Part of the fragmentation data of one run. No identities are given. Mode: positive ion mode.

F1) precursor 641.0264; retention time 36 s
{{125.9982, 76}|{455.9971, 57}|{518.0060, 142}|{518.9974, 56}|{539.9803, 65}|{582.0157, 158}|{601.9679, 102}|{602.0179, 999}|{603.0128, 140}|{630.9218, 82}}

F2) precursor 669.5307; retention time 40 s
{{540.0068, 134}|{541.0157, 72}|{582.0167, 56}|{602.0244, 340}|{603.0255, 56}|{621.9658, 70}|{622.0291, 999}|{623.0269, 154}|{624.0398, 71}|{653.9011, 58}}

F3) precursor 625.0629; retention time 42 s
{{475.9910, 41}|{477.9901, 63}|{540.0058, 158}|{541.0089, 43}|{558.0158, 50}|{622.0291, 999}|{623.0320, 346}}

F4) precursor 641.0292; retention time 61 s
{{123.9970, 108}|{393.9810, 73}|{435.9955, 57}|{455.9864, 61}|{540.0076, 56}|{562.0251, 61}|{582.0195, 127}|{584.0342, 65}|{602.0210, 999}|{603.0341, 222}}

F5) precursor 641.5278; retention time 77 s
{{351.9628, 61}|{455.9902, 111}|{562.0089, 61}|{582.0210, 61}|{599.9553, 59}|{602.0230, 999}|{603.0331, 224}|{617.9670, 68}|{619.9759, 70}|{639.9760, 89}}

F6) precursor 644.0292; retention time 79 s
{{274.9334, 76}|{339.2293, 74}|{393.9610, 99}|{518.0087, 112}|{562.0071, 93}|{582.0151, 96}|{601.9728, 87}|{602.0214, 999}|{603.0280, 234}|{639.9907, 61}}

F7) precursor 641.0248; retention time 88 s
{{455.9852, 73}|{518.0034, 74}|{539.9951, 104}|{562.0137, 121}|{582.0215, 109}|{602.0251, 999}|{603.0245, 156}|{604.0325, 76}|{617.9792, 63}|{619.9583, 74}}

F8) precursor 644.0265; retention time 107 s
{{339.2092, 55}|{435.9747, 53}|{455.9778, 91}|{518.0062, 99}|{540.0175, 80}|{562.0029, 71}|{582.0140, 107}|{602.0215, 999}|{603.0251, 269}|{639.9843, 57}}

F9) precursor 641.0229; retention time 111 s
{{455.9926, 63}|{518.0124, 145}|{538.0229, 67}|{540.0151, 136}|{562.0358, 60}|{582.0205, 77}|{601.9730, 120}|{602.0242, 999}|{603.0305, 123}|{637.9738, 67}}

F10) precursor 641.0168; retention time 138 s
{{518.0067, 99}|{521.9917, 71}|{538.0095, 85}|{539.9952, 74}|{542.0106, 63}|{562.0117, 110}|{582.0237, 82}|{599.9532, 57}|{602.0237, 999}|{603.0214, 153}}

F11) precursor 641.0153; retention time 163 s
{{337.2041, 57}|{455.9833, 75}|{518.0111, 117}|{540.0052, 89}|{562.0085, 75}|{582.0120, 190}|{602.0245, 999}|{603.0323, 160}|{604.0158, 40}|{637.9755, 43}}

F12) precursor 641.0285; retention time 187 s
{{309.9564, 79}|{455.9870, 92}|{518.0033, 68}|{540.0151, 81}|{542.0040, 89}|{562.0069, 98}|{582.0220, 160}|{583.0235, 94}|{602.0231, 999}|{603.0209, 174}}

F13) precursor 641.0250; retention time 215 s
{{125.9945, 98}|{393.9704, 186}|{455.9806, 160}|{518.0149, 130}|{539.9960, 100}|{561.9948, 137}|{582.0051, 138}|{602.0224, 999}|{603.0251, 183}|{637.9664, 122}}

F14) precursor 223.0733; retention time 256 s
{{74.9324, 228}|{140.9523, 273}|{169.0327, 393}|{189.0188, 278}|{191.0011, 999}|{192.0028, 506}|{192.9992, 412}|{207.0312, 624}|{209.0146, 923}|{210.0144, 241}}

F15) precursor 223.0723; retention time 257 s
{{169.0348, 814}|{171.0166, 139}|{191.0039, 999}|{191.9982, 192}|{207.0349, 901}|{208.0354, 204}|{209.0152, 945}|{210.0177, 378}|{211.0098, 190}|{214.9870, 250}}

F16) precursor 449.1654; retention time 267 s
{{83.0506, 64}|{151.0164, 75}|{159.0800, 66}|{163.0161, 118}|{175.0152, 109}|{227.0495, 80}|{337.0237, 999}|{338.0254, 97}|{393.0865, 440}|{394.0900, 80}}

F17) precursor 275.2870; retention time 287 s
{{102.0875, 285}|{106.0844, 170}|{212.2365, 222}|{213.9292, 141}|{230.2507, 213}|{256.2628, 999}|{257.2700, 212}}

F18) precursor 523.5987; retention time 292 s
{{105.0712, 738}|{110.9747, 437}|{121.0638, 544}|{128.9848, 573}|{142.9991, 562}|{161.0127, 548}|{185.0085, 959}|{245.0501, 537}|{409.1600, 999}|{410.1606, 544}}

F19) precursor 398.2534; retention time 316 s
{{115.9624, 842}|{133.9723, 999}|{151.9830, 429}|{247.9364, 934}|{287.9496, 321}|{337.1998, 387}|{339.2155, 618}|{340.2222, 607}|{373.9692, 347}|{375.9608, 352}}

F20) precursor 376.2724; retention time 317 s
{{208.1447, 147}|{209.1297, 620}|{210.1294, 136}|{218.1302, 316}|{275.1749, 335}|{292.2034, 658}|{293.1861, 518}|{302.1872, 999}|{303.1904, 161}|{358.2483, 169}}

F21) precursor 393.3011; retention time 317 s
{{209.1284, 81}|{292.2017, 101}|{293.1906, 93}|{294.1926, 40}|{302.1852, 131}|{376.2585, 999}|{377.2665, 142}|{378.2690, 41}}

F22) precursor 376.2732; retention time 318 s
{{208.1427, 205}|{209.1287, 629}|{218.1323, 245}|{275.1763, 261}|{276.1766, 65}|{292.2029, 999}|{293.1875, 435}|{294.1943, 83}|{302.1872, 888}|{303.1920, 212}}

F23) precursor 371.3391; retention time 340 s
{{247.9362, 42}|{268.2642, 999}|{269.2672, 149}|{355.9561, 41}}

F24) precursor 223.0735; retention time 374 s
{{137.0309, 131}|{155.0186, 206}|{169.0376, 281}|{171.0372, 131}|{191.0037, 614}|{192.0054, 257}|{207.0335, 453}|{209.0133, 999}|{210.0111, 179}|{214.9828, 257}}

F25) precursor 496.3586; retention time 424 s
{{86.0994, 52}|{104.1081, 271}|{124.9982, 104}|{184.0739, 999}|{269.0813, 45}|{337.2097, 48}}

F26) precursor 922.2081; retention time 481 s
{{301.1422, 999}|{302.1386, 181}|{644.0178, 43}}

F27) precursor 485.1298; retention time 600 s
{{223.0625, 854}|{225.0501, 999}|{299.0590, 854}}

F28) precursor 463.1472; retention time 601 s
{{207.0317, 124}|{223.0651, 490}|{225.0448, 999}|{226.0435, 184}|{281.0539, 117}|{283.0318, 162}|{285.0104, 167}|{299.0625, 938}|{300.0653, 228}|{301.0572, 129}}

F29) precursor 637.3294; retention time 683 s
{{147.1178, 153}|{239.0566, 76}|{337.0234, 718}|{338.0268, 78}|{393.0841, 606}|{469.1152, 115}|{525.1789, 577}|{526.1841, 297}|{581.2404, 999}|{582.2466, 217}}

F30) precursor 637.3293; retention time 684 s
{{147.1176, 95}|{239.0464, 64}|{337.0239, 532}|{393.0862, 521}|{394.0884, 89}|{469.1150, 146}|{525.1804, 459}|{526.1831, 144}|{581.2416, 999}|{582.2474, 360}}

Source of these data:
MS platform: maXis
Run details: run type: blank
Project: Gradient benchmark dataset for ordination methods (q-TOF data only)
